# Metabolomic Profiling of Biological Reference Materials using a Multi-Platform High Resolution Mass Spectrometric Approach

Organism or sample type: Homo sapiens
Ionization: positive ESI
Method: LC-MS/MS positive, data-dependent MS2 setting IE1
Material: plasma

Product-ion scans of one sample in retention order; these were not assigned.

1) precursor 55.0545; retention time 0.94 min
51.023 (2) 53.003 (17)
53.014 (2) 53.039 (38)
55.055 (100)

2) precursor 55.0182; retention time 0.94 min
51.023 (3) 53.003 (51)
53.039 (100) 55.018 (15)

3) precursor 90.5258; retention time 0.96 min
61.011 (3) 62.990 (3)
65.039 (3) 71.929 (8)
72.081 (21) 72.937 (100)
73.047 (20) 79.021 (8)

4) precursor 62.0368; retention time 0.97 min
55.729 (6) 59.521 (9)
62.037 (100)

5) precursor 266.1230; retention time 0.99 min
93.860 (3) 116.966 (5)
127.096 (4) 142.982 (7)
156.998 (36) 171.847 (4)
185.029 (12) 197.028 (18)
199.044 (48) 241.091 (100)
243.107 (48) 266.123 (14)

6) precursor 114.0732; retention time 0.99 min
72.081 (4) 72.937 (100)
73.047 (4) 90.948 (62)
91.057 (15) 108.958 (17)

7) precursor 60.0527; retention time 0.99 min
54.006 (2) 60.053 (100)

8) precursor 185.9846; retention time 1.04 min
82.087 (31) 85.028 (34)
113.964 (47) 114.055 (41)
126.055 (100) 131.974 (43)
159.969 (49)

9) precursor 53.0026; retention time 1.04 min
50.015 (1) 51.023 (2)
53.003 (100)

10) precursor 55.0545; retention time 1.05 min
51.023 (2) 53.003 (18)
53.039 (36) 55.055 (100)

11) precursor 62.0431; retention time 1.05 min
52.609 (3) 53.111 (3)
59.521 (7) 62.043 (100)

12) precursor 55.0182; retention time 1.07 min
51.023 (5) 53.003 (49)
53.039 (100) 55.018 (15)

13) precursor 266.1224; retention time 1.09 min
106.118 (3) 116.967 (4)
142.982 (11) 156.997 (36)
168.134 (4) 185.029 (8)
187.043 (5) 197.029 (13)
199.044 (49) 229.745 (4)
241.091 (100) 243.107 (48)
266.124 (10)

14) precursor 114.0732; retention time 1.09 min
72.081 (3) 72.937 (100)
73.047 (4) 90.948 (61)
91.057 (14) 108.958 (16)

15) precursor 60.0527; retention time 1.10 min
54.006 (1) 55.975 (1)
60.053 (100)

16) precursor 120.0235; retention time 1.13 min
59.930 (4) 60.987 (3)
78.931 (3) 78.997 (9)
92.058 (2) 96.941 (2)
97.008 (65) 102.013 (4)
116.952 (3) 120.023 (100)

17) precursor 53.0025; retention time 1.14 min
50.015 (1) 51.023 (2)
53.003 (100)

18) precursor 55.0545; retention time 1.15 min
51.023 (2) 53.003 (15)
53.039 (38) 55.055 (100)

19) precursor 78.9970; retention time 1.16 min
53.003 (20) 53.039 (6)
55.018 (6) 56.965 (100)
58.505 (4) 60.987 (14)
61.040 (3) 67.510 (18)
76.515 (19) 78.997 (44)

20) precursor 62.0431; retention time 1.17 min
58.998 (5) 59.521 (8)
62.043 (100)

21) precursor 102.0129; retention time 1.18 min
60.045 (16) 60.987 (4)
74.096 (4) 78.997 (10)
84.089 (3) 85.028 (3)
87.068 (22) 97.008 (100)

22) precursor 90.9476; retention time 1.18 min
56.965 (5) 62.990 (4)
65.039 (5) 72.937 (100)
73.047 (26) 79.021 (8)
81.000 (5) 90.948 (62)

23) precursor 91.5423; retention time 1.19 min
54.040 (3) 55.914 (4)
55.935 (5) 61.011 (6)
62.990 (6) 65.039 (17)
71.029 (16) 72.937 (100)
73.047 (42) 73.938 (7)
74.046 (6) 75.026 (4)
79.021 (18) 81.000 (12)

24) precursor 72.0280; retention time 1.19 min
53.039 (3) 55.055 (100)
56.050 (4) 57.058 (34)
59.521 (4) 59.999 (5)
60.022 (18) 60.520 (31)
60.958 (6) 60.996 (9)
69.027 (10) 69.525 (20)
72.028 (20)

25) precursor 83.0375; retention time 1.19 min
55.055 (21) 58.998 (7)
59.999 (16) 60.022 (9)
62.024 (3) 69.027 (6)
71.029 (100) 72.028 (22)
77.008 (7) 78.009 (12)
80.034 (44) 81.033 (9)

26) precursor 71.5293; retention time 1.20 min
50.516 (4) 55.055 (13)
57.058 (6) 58.998 (23)
59.521 (100) 59.999 (5)
60.022 (19) 60.520 (22)
60.958 (3) 60.996 (5)
68.526 (54) 69.027 (11)
69.525 (11) 71.530 (14)

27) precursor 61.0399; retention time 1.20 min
56.965 (3) 61.040 (100)

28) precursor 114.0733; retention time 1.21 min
72.081 (4) 72.937 (100)
73.047 (4) 90.948 (64)
91.057 (16) 108.958 (17)

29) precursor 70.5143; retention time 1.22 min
56.965 (100) 58.505 (4)
58.998 (18) 59.521 (80)
67.510 (25) 68.526 (37)

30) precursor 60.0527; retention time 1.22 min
58.933 (6) 58.961 (1)
58.998 (1) 59.521 (2)
59.930 (3) 59.941 (3)
59.961 (32) 59.999 (5)
60.045 (86) 60.053 (100)
60.081 (62) 60.520 (1)

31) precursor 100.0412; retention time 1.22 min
56.965 (4) 58.954 (3)
58.998 (100) 77.008 (69)
82.014 (81) 95.019 (16)

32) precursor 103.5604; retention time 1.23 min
56.965 (32) 71.952 (7)
84.960 (100) 85.963 (4)

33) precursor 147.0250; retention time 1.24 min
55.935 (5) 56.965 (4)
68.982 (6) 84.960 (3)
86.993 (20) 87.993 (6)
101.019 (6) 101.025 (16)
105.003 (87) 106.004 (19)
111.009 (6) 119.030 (91)
123.014 (26) 124.015 (6)
128.951 (20) 129.021 (76)
137.041 (75) 147.024 (100)

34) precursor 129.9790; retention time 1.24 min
70.980 (18) 84.011 (18)
88.953 (5) 88.990 (43)
97.008 (23) 100.024 (4)
102.022 (100) 106.004 (3)
107.001 (96) 112.006 (9)
120.032 (47) 125.011 (25)

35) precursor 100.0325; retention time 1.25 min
58.961 (3) 58.998 (100)
77.008 (63) 82.014 (93)
95.019 (15)

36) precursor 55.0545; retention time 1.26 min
51.023 (2) 53.003 (17)
53.039 (38) 55.055 (100)

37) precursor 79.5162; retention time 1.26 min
56.965 (100) 59.521 (4)
67.510 (21) 68.527 (4)
71.029 (7) 76.515 (21)

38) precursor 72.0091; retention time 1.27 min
51.515 (4) 55.055 (30)
57.058 (9) 58.998 (6)
59.521 (14) 59.999 (13)
60.022 (55) 60.520 (100)
60.958 (17) 60.996 (26)
68.526 (7) 69.027 (34)
69.525 (72)

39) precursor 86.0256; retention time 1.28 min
56.965 (100) 67.935 (4)
71.952 (17) 77.013 (8)

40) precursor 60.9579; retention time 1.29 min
56.965 (16) 60.958 (100)

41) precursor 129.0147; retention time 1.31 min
55.935 (10) 68.982 (6)
69.983 (22) 83.014 (19)
86.993 (15) 87.993 (49)
100.024 (10) 101.025 (99)
105.003 (27) 106.004 (100)
111.009 (11) 118.035 (4)
119.036 (48) 123.014 (7)
124.015 (24)

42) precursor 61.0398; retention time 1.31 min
56.965 (7) 61.040 (100)

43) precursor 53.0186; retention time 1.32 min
50.015 (35) 51.023 (100)

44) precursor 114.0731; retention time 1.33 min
72.081 (5) 72.937 (100)
73.047 (6) 90.948 (59)
91.057 (25) 108.958 (18)

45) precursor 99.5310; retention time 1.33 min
56.965 (12) 57.935 (4)
58.998 (100) 77.008 (50)
82.014 (100) 95.019 (10)
97.008 (4)

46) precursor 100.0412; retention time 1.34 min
58.998 (100) 77.008 (63)
82.014 (81) 95.019 (13)

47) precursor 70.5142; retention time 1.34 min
56.965 (100) 58.505 (4)
58.998 (18) 59.521 (76)
67.510 (22) 68.526 (42)

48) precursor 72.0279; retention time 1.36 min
51.515 (7) 55.055 (67)
57.058 (21) 58.998 (5)
59.521 (15) 59.999 (12)
60.022 (51) 60.520 (100)
60.958 (17) 60.996 (21)
68.526 (8) 69.027 (35)
69.525 (76) 72.028 (76)

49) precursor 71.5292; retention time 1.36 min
50.516 (5) 55.055 (9)
57.058 (3) 58.998 (23)
59.521 (100) 59.999 (6)
60.022 (19) 60.520 (20)
60.958 (3) 60.996 (5)
68.526 (54) 69.027 (13)
69.525 (14) 71.530 (20)

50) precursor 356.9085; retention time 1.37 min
90.977 (71) 220.934 (100)
288.922 (35)

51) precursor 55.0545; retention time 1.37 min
51.023 (2) 53.003 (16)
53.039 (35) 55.055 (100)

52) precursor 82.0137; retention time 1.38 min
58.998 (58) 71.029 (100)
77.008 (42) 80.034 (46)
82.014 (6)

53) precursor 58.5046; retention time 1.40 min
56.965 (100)

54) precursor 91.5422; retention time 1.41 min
62.982 (100) 68.074 (3)
71.012 (3) 71.029 (11)
73.047 (4)

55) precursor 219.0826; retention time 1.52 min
62.982 (6) 82.945 (22)
86.993 (3) 90.977 (7)
159.050 (39) 177.061 (20)
202.056 (3) 219.083 (100)

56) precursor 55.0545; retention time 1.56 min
51.023 (1) 53.003 (18)
53.039 (37) 55.055 (100)

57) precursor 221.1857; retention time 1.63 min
104.107 (57) 203.053 (100)

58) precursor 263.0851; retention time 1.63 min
73.894 (3) 80.948 (5)
82.945 (100) 120.905 (4)
203.052 (10) 204.003 (12)

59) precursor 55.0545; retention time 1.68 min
53.003 (20) 53.039 (44)
55.055 (100)

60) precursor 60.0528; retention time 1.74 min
54.006 (1) 60.053 (100)

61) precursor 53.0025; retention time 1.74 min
50.015 (1) 51.023 (1)
53.003 (100)

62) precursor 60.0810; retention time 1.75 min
54.006 (1) 60.081 (100)

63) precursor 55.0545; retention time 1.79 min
51.023 (2) 53.003 (17)
53.039 (36) 55.055 (100)

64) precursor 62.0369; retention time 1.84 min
59.281 (2) 62.037 (100)

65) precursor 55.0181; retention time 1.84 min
51.023 (5) 53.003 (42)
53.039 (100) 55.018 (26)

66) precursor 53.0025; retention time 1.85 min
51.023 (1) 53.003 (100)

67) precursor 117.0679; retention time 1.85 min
70.065 (28) 71.068 (100)

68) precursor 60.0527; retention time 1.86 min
54.006 (1) 60.053 (100)

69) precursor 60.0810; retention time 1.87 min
59.930 (1) 59.990 (1)
60.045 (25) 60.053 (100)
60.081 (44)

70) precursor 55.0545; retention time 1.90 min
51.023 (1) 53.003 (16)
53.039 (39) 55.055 (100)

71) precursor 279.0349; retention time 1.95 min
95.085 (4) 143.032 (43)
149.023 (8) 174.967 (6)
188.986 (5) 202.069 (10)
218.996 (9) 219.998 (4)
223.075 (5) 236.023 (7)
237.006 (69) 279.037 (100)

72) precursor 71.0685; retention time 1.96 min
53.002 (5) 53.039 (6)
53.998 (27) 54.034 (14)
61.028 (2) 69.053 (1)
71.068 (100)

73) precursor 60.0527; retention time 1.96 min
54.006 (1) 60.053 (100)

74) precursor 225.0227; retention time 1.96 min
182.976 (14) 207.104 (11)
207.996 (100)
